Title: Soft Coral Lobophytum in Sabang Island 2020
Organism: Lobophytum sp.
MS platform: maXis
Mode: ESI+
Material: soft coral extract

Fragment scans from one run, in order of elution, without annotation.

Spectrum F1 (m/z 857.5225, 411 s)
353.2004 5
467.2732 3
527.2953 75
528.3002 24
529.3027 4
797.4988 2
857.5219 100

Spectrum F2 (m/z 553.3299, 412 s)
119.0568 41
121.0363 37
121.0724 41
133.0742 41
143.0601 41
145.0754 44
157.0773 58
169.0789 63
171.0947 49
181.0797 43
183.0955 38
195.0968 44
196.1044 58
197.1124 58
207.0979 34
209.1115 46
211.1296 100
221.1144 38
223.1304 44
235.1306 36
237.1467 44
553.3297 72

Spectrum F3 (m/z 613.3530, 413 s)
105.0390 72
119.0573 48
121.0372 49
121.0730 89
133.0740 47
143.0588 55
145.0769 65
149.0712 92
157.0774 56
159.0931 44
171.0941 45
181.1010 50
195.0974 48
209.1145 50
211.1287 49
223.1300 75
235.1312 46
237.1481 42
325.2029 82
327.2169 100
553.3320 85
554.3291 45

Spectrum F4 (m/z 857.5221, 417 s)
353.2001 3
440.3120 84
441.3154 22
442.3127 5
527.2958 20
528.3005 6
857.5219 100

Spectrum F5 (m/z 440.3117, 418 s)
124.0088 2
125.0171 1
130.0019 1
149.0562 1
152.0438 10
153.0483 1
163.0742 1
166.0616 2
176.0827 1
194.0948 2
222.1291 2
236.1460 2
264.1793 1
306.2295 1
360.3150 7
361.3187 2
362.2940 2
363.2991 1
376.3110 19
377.3129 5
425.2862 3
440.3114 100

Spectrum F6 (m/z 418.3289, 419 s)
90.0036 4
108.0175 14
336.3167 46
337.3196 11
354.3277 100
355.3307 24
356.3349 2

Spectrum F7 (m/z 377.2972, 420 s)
95.0540 6
107.0551 4
109.0348 9
109.0700 4
119.0565 4
121.0732 7
123.0524 83
124.0557 9
133.0750 4
135.0540 5
135.0900 4
137.0696 7
147.0907 4
161.1092 5
179.1216 34
180.1246 5
303.2202 8
321.2316 74
322.2348 16
335.2497 5
359.2847 11
377.2975 100

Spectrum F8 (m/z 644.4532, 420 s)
104.0761 37
105.0782 2
132.0747 12
133.0766 2
262.2379 3
264.2547 6
265.2589 2
280.2502 4
325.2032 6
327.2193 4
339.1823 3
341.1994 4
500.4796 4
502.4946 7
503.5000 3
518.4901 4
520.5058 8
521.5090 2
569.4028 2
641.4166 10
642.4207 7
644.4518 100

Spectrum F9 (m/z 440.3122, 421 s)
84.9939 4
119.0559 2
121.0708 3
125.0160 2
131.0621 2
135.0536 2
152.0442 15
166.0596 3
171.0960 2
194.0967 3
343.1854 2
360.3185 7
361.3204 3
362.2914 3
376.3094 21
377.3133 4
383.2072 2
421.2649 3
422.2677 2
425.2877 2
438.2966 3
440.3117 100

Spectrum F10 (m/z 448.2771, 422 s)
95.0542 1
119.0539 1
121.0725 1
134.0691 7
135.0744 2
149.1082 2
156.0539 19
157.0578 2
171.0939 1
184.0548 1
197.1132 2
202.0645 30
203.0690 2
287.1852 29
288.1883 7
341.1664 2
343.1876 2
359.1759 2
389.1991 1
405.1881 3
431.2684 1
448.2772 100

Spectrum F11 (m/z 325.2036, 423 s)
95.0528 9
105.0408 9
117.0410 8
119.0549 18
121.0641 6
129.0433 11
131.0567 11
133.0744 9
145.0746 14
147.0910 12
149.1067 8
152.9975 6
153.0281 7
157.0793 15
158.0840 6
161.1102 7
173.1084 10
181.0765 7
195.0921 6
225.0576 6
249.1785 6
325.2025 100

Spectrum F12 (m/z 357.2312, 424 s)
95.0523 4
105.0369 3
107.0539 3
119.0584 3
120.9696 3
145.0739 4
147.0909 4
159.0950 5
161.1125 3
169.0793 4
171.0925 5
175.0920 3
181.0818 3
197.1110 4
199.1265 3
215.1315 4
225.1080 6
253.1839 3
297.1649 5
355.1770 16
355.2124 12
357.2324 100

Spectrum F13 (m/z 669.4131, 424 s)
147.9910 1
184.0538 1
325.2058 1
337.1697 1
339.1836 23
340.1862 6
341.1992 1
351.1827 1
353.1998 26
354.2034 5
355.1818 2
355.2083 1
356.1849 1
369.2305 4
625.4252 2
626.4263 1
641.4203 1
651.3999 3
652.4062 1
667.4008 3
667.4742 1
669.4137 100

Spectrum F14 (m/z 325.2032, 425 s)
81.0344 9
91.0195 7
93.0366 7
105.0403 10
107.0548 13
119.0564 9
123.0122 7
124.9630 9
143.0640 9
145.0761 8
146.0859 7
157.0773 14
159.0938 17
161.1141 6
183.0128 6
203.0439 7
223.0466 8
241.0579 11
265.0895 6
321.1333 6
323.1866 8
325.2034 100

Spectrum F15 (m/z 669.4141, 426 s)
184.0515 1
199.1306 1
325.2023 2
337.1700 1
339.1841 21
340.1898 4
341.1974 1
353.1992 25
354.2042 7
355.1800 1
355.2097 2
367.1872 4
369.2311 5
370.2351 2
625.4264 3
651.4047 4
652.4112 1
653.3987 1
666.4364 1
667.4008 3
667.5164 1
669.4135 100

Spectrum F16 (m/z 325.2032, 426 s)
93.0364 4
95.0547 7
107.0521 4
117.0428 3
119.0540 3
131.0578 5
133.0745 7
135.0925 4
145.0731 6
147.0905 4
156.9930 5
159.0908 3
160.0960 3
161.1097 6
185.1116 4
193.0337 4
207.0447 3
209.0301 4
233.1060 3
253.1970 3
323.1354 4
325.2033 100

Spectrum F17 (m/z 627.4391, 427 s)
325.2034 100
326.2067 19
327.2183 18
328.2215 3
329.2345 3
343.2139 4
624.0342 5

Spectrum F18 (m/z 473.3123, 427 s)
315.2184 6
375.2416 5
412.2762 100
413.2799 27
414.2813 4

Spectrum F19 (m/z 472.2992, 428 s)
315.2189 4
375.2415 3
412.2760 69
413.2794 21
414.2818 2
472.2994 100

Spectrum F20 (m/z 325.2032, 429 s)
83.0509 3
95.0530 4
109.0367 2
119.0594 3
130.9736 2
133.0730 3
143.0566 3
147.0924 3
159.0941 2
183.0943 2
265.0933 2
268.2860 100
269.2871 3
310.3026 3
317.2321 3
323.1364 2
325.2032 26

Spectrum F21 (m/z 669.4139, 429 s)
147.9891 1
325.2056 1
339.1826 16
340.1886 3
341.1978 3
350.2924 1
351.1853 1
353.2001 21
354.2045 6
355.1808 2
355.2103 2
356.2144 1
367.1868 2
369.1899 1
369.2313 3
542.4886 1
625.4164 1
651.4051 3
652.4050 2
667.4002 4
667.4852 1
669.4136 100

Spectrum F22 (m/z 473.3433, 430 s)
68.9961 25
71.0497 16
75.0082 5
85.0672 42
86.0719 8
96.9968 73
97.9998 6
99.0856 6
103.0076 36
145.0249 44
146.0291 6
157.0265 7
157.0760 6
160.0497 5
171.0411 6
184.0501 8
327.2758 9
373.2574 7
412.2753 100
413.2776 25
414.2821 6
471.3254 22

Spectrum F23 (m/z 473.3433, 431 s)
68.9961 49
71.0485 21
85.0674 57
87.0085 10
95.0533 12
96.9962 100
97.0698 12
97.9995 8
103.0092 44
115.0142 7
145.0245 65
147.0907 9
157.0241 8
171.0428 10
184.0521 13
185.1140 8
327.2732 8
412.2774 49
413.2748 13
414.2780 7
415.2716 7
471.3388 27

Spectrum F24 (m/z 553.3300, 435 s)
121.0363 36
121.0725 35
133.0747 36
145.0752 25
157.0770 39
169.0778 33
171.0941 51
173.1109 29
181.0787 27
183.0955 31
195.0961 25
196.1041 47
197.1115 43
209.1118 35
211.1296 100
212.1334 24
221.1146 34
225.1465 26
235.1306 28
263.1283 28
319.1942 45
553.3298 68

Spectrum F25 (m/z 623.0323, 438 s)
289.9312 5
325.2011 4
331.9435 7
351.9533 5
393.9633 15
413.9694 9
415.9670 8
455.9825 15
457.9783 4
475.9894 17
477.9846 29
540.0037 73
541.0066 8
558.0144 25
623.0316 100

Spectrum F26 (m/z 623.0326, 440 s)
289.9287 5
325.2021 4
331.9449 10
351.9510 6
353.9497 4
393.9647 14
413.9691 11
415.9663 9
455.9837 12
457.9771 4
475.9897 18
477.9854 25
540.0042 85
541.0086 6
558.0139 27
623.0316 100

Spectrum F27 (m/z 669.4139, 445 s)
104.0767 2
173.1104 2
299.1508 2
339.1831 26
340.1867 7
341.1920 3
351.1855 2
352.1898 2
353.1998 73
354.2036 18
355.1825 4
357.1987 1
369.2289 2
371.1689 2
499.3582 2
551.2990 2
625.4216 2
651.4062 3
652.4009 2
666.4742 3
667.3965 13
669.4134 100

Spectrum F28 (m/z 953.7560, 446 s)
75.0096 5
93.0222 29
99.0842 3
113.1038 5
133.0231 5
184.0520 15
327.3143 8
345.3271 100
346.3283 21
347.3385 3
390.0250 3
423.3419 5
424.3195 11
475.3013 3
499.3571 35
500.3632 6
553.2556 24
553.3088 3
554.2552 11
639.4040 4
641.4360 3
643.4370 4

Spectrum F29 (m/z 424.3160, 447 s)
108.0115 1
109.0194 1
136.0466 6
137.0543 1
150.0641 5
169.0491 1
178.0985 3
206.1329 2
220.1507 3
248.1807 1
276.2141 1
290.2321 1
346.2997 2
347.3001 1
360.3145 14
361.3187 3
409.2912 3
410.2955 1
422.3008 2
424.3161 100

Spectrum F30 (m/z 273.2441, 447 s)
81.0350 45
93.0362 30
95.0532 83
105.0395 91
107.0553 100
109.0716 53
119.0570 80
121.0724 99
123.0889 30
133.0743 38
135.0901 49
145.0746 30
147.0914 74
149.1063 84
159.0929 45
161.1089 94
163.1255 43
175.1251 55
203.1607 40
215.1610 47
217.1790 29
271.2289 50

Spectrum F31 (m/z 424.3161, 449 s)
108.0111 1
109.0197 1
136.0469 7
137.0517 1
148.0484 1
150.0646 6
151.0683 1
178.0994 2
206.1335 2
220.1495 3
248.1842 1
276.2152 1
290.2329 1
346.2990 2
358.3012 1
360.3145 14
361.3189 3
362.3243 1
409.2924 3
410.2961 1
422.3003 6
424.3162 100

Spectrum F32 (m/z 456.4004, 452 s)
84.9945 93
85.9983 4
144.0765 13
295.2884 3
397.3242 15
398.3289 5
456.4005 100

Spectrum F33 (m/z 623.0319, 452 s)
269.9248 4
289.9314 4
325.2025 4
331.9440 6
351.9525 4
353.9467 4
393.9642 14
413.9700 11
415.9655 7
455.9836 9
457.9774 5
475.9877 11
477.9850 30
540.0040 73
541.0053 8
558.0148 21
563.3467 5
621.3911 13
623.0311 100

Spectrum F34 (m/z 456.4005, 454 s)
69.0329 2
71.0486 1
81.0350 1
84.9942 67
85.9990 6
105.0389 1
109.0726 2
123.0876 3
144.0760 10
145.0801 2
279.1560 1
295.2911 4
313.3037 1
336.3106 2
343.1913 1
346.1995 1
373.2590 1
397.3237 15
398.3277 4
453.2955 2
454.3357 2
456.3987 100

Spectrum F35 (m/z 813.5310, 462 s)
184.0524 4
467.2726 3
468.2766 1
527.2956 56
528.2988 19
529.3023 4
753.5126 1
811.5131 2
813.5309 100

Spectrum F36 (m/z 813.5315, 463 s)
184.0522 5
467.2723 4
468.2780 2
509.2844 1
527.2954 59
528.3005 20
529.3024 4
753.5124 2
811.5065 2
813.5310 100

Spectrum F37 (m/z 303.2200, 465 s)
81.0360 35
91.0211 35
93.0370 60
95.0531 50
105.0394 70
107.0551 100
109.0705 37
119.0567 94
121.0724 89
123.0520 30
131.0585 50
133.0732 66
135.0897 66
145.0760 86
147.0909 47
157.0775 40
159.0923 61
161.1095 38
163.1250 29
171.0947 29
173.1102 45
191.1216 30

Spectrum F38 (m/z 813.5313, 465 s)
184.0515 16
467.2734 6
509.2842 6
510.2914 2
527.2963 100
528.3002 38
529.3020 7
795.5212 4
796.5353 2
811.5151 7
813.5316 89

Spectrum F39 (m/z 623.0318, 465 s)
289.9278 4
325.2042 4
331.9426 7
339.1824 4
351.9513 7
353.9464 4
393.9632 16
413.9707 10
415.9664 10
455.9818 16
475.9884 16
477.9861 30
540.0034 85
541.0084 9
558.0154 22
621.3931 4
623.0322 100

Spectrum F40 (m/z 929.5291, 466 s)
140.0444 1
184.0520 2
327.2185 1
339.2806 1
387.2849 1
566.5535 1
625.4199 1
626.4344 1
653.3146 6
654.3216 2
655.3198 1
679.3342 4
680.3359 2
731.4972 1
732.5056 1
767.4739 2
768.4849 1
790.5748 1
926.7057 1
927.5380 1
927.7094 1
929.5286 100

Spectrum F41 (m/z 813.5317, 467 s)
184.0520 15
467.2776 4
509.2870 7
510.2875 2
527.2964 100
528.2995 32
529.3036 8
795.5223 3
811.5134 3
813.5314 80

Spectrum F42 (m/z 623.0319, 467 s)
331.9450 9
339.1839 3
351.9523 7
393.9637 18
413.9697 11
415.9661 10
455.9833 15
457.9796 5
475.9892 17
477.9842 29
540.0043 72
541.0081 8
558.0175 22
623.0310 100

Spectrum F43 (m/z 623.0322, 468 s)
289.9308 4
331.9429 7
339.1815 5
351.9529 6
393.9627 14
395.9604 4
413.9715 10
415.9659 10
455.9821 14
457.9791 4
475.9899 13
477.9855 24
540.0045 74
541.0069 9
558.0145 22
621.3966 4
623.0327 100

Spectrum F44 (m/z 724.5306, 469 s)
95.0528 4
105.0390 4
107.0541 5
117.0416 4
119.0555 5
121.0733 6
133.0741 5
149.1054 4
171.0952 4
184.0525 8
203.1602 13
266.2686 12
269.2122 8
279.2548 13
361.2645 100
362.2683 26
364.2534 26
365.2525 6
583.5063 9
584.5153 4
721.4820 4
722.5609 7

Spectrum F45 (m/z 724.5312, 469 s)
95.0529 7
105.0393 5
107.0558 5
119.0562 12
121.0737 7
129.0269 5
133.0733 8
135.0901 7
157.0764 6
184.0517 5
203.1598 9
266.2708 12
269.2130 6
279.2553 14
280.2613 4
330.2719 4
361.2652 100
362.2687 23
364.2522 29
365.2555 9
583.5070 10
722.5596 9

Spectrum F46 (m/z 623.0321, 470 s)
269.9226 4
289.9324 6
290.9148 4
331.9440 9
339.1839 4
351.9509 7
353.9507 5
393.9633 15
395.9601 4
413.9686 8
415.9671 8
455.9822 15
457.9780 4
475.9897 16
477.9856 27
540.0045 77
541.0067 10
558.0141 23
621.3970 5
623.0314 100

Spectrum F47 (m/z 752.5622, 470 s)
91.0208 5
95.0531 7
107.0547 6
119.0563 8
133.0758 5
171.0938 6
184.0521 16
203.1605 9
269.2141 5
294.3035 9
307.2884 15
308.2904 4
330.2671 6
361.2646 100
362.2691 25
392.2849 29
393.2892 6
466.3249 4
611.5369 7
749.4767 9
749.5788 9
750.4797 6

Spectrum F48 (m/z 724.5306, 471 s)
93.0377 5
107.0550 6
119.0570 12
121.0722 6
129.0286 5
133.0739 8
184.0533 7
203.1604 14
266.2703 16
269.2108 7
279.2547 15
330.2703 5
361.2645 100
362.2674 25
363.2723 5
364.2531 31
365.2576 8
438.2926 6
583.5080 11
584.5159 6
721.4390 5
722.5600 5

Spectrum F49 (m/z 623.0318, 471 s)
287.9353 4
331.9435 9
339.1829 8
351.9523 7
393.9642 16
395.9594 4
413.9697 12
415.9666 11
455.9814 13
457.9784 5
475.9907 18
477.9845 28
540.0034 82
541.0064 9
558.0140 27
559.0201 4
621.3909 8
623.0320 100

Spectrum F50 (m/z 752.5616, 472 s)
119.0576 6
121.0730 4
133.0745 5
184.0527 17
203.1595 9
269.2130 4
294.3025 8
307.2875 7
330.2690 5
361.2649 100
362.2672 22
392.2842 25
393.2892 5
467.2726 20
468.2767 5
611.5346 8
612.5351 4
749.4771 7
749.5817 8
750.4810 7
750.5848 5
752.5562 4

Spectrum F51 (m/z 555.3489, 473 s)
197.0212 1
339.1874 1
381.2898 15
382.2941 3
495.3312 1
555.3493 100

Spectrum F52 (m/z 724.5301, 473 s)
95.0531 5
109.0718 5
119.0568 6
121.0728 8
129.0278 6
131.0574 5
133.0739 6
147.0917 5
157.0767 5
184.0523 6
203.1595 13
266.2697 12
269.2108 6
279.2547 13
330.2708 4
361.2654 100
362.2673 25
364.2527 29
365.2551 9
399.2079 6
438.2933 5
583.5104 8

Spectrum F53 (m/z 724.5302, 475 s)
107.0545 6
119.0564 6
121.0715 7
129.0285 6
133.0747 6
135.0897 6
147.0926 5
184.0529 5
203.1595 15
266.2703 15
269.2129 5
279.2563 15
330.2710 5
353.2001 12
361.2650 100
362.2678 30
364.2524 31
365.2554 6
399.2063 36
424.3180 10
583.5054 13
584.5120 5

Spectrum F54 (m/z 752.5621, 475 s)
107.0551 5
119.0557 7
129.0271 5
133.0742 7
135.0901 7
171.0927 6
184.0516 17
203.1606 12
269.2126 7
294.3031 11
307.2891 10
361.2645 100
362.2684 33
392.2845 25
393.2923 7
433.2672 5
467.2741 6
611.5396 10
749.4745 6
749.5754 13
750.4727 6
750.5865 6

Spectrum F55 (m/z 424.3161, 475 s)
90.9426 2
104.0760 2
121.0716 2
123.0126 2
133.0742 2
137.0549 3
164.0800 5
169.0504 2
173.0738 6
183.1016 2
191.0860 6
206.1340 2
220.1470 3
248.1833 4
262.2000 2
296.1949 2
360.3139 12
361.3169 6
391.3308 2
409.2894 3
421.3187 2
424.3160 100

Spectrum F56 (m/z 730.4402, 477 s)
104.0747 4
123.0884 3
135.0909 4
161.1109 5
175.0527 11
184.0528 55
185.0571 5
321.3076 5
339.1868 15
353.1995 35
354.1989 7
369.1996 4
397.1916 6
399.2076 100
400.2112 30
401.2146 5
428.3628 6
727.4287 9
727.6031 5
728.4218 3
728.6029 25
730.4396 71

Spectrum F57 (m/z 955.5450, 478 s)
333.2342 1
347.0872 1
541.3709 1
555.3506 1
679.3316 10
680.3382 4
681.3396 1
793.4936 1
955.5443 100

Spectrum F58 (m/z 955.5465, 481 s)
184.0518 1
440.3130 2
541.3694 3
542.3723 1
623.4037 1
625.4263 1
653.3147 7
654.3196 2
655.3375 1
679.3317 1
705.3456 3
706.3417 1
793.4927 1
794.4864 1
955.5452 100

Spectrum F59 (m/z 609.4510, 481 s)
107.0552 18
119.0583 17
133.0744 25
135.0901 35
145.0760 23
147.0931 27
149.1082 17
159.0943 18
161.1087 21
171.0948 21
173.1104 29
201.1428 31
267.1970 34
285.2086 28
307.2150 100
308.2196 18
325.2059 19
359.2497 24
541.3679 67
542.3785 17
607.3937 22
609.4493 83

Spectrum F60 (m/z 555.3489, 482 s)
67.0186 4
81.0339 3
133.0746 5
135.0904 6
145.0760 5
173.1097 3
187.0897 5
223.1322 3
233.1743 4
282.2672 4
296.3181 5
305.2051 4
339.1755 4
339.2800 3
355.1793 8
552.6140 6
552.6410 7
553.2532 4
553.3105 4
553.3495 6
553.3983 5
555.3487 100

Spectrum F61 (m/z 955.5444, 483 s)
184.0513 3
331.2157 3
351.1674 2
355.1796 3
437.1913 6
438.1895 2
440.3112 11
441.3185 2
541.3691 26
542.3746 10
625.4191 2
641.4169 3
653.3145 6
654.3215 3
679.3243 3
705.3456 3
706.3546 2
790.5796 2
793.4987 2
951.6344 3
953.5864 2
955.5444 100

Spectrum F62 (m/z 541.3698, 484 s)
105.0391 1
119.0548 1
121.0718 1
159.0925 1
184.0505 1
184.8676 1
256.2482 1
283.2468 1
293.1640 1
311.2915 1
323.1877 1
325.2052 1
339.1898 1
341.1924 1
368.3103 1
397.2390 1
403.2550 1
481.3391 1
539.2473 1
539.2890 1
539.3707 2
541.3691 100

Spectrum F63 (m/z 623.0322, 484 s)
269.9219 4
289.9297 4
331.9443 9
338.1758 9
339.1837 35
340.1879 7
351.9534 7
393.9658 17
413.9716 10
415.9661 11
455.9826 11
457.9802 5
475.9897 16
477.9853 30
478.9812 4
540.0037 77
541.0060 8
558.0153 26
623.0317 100
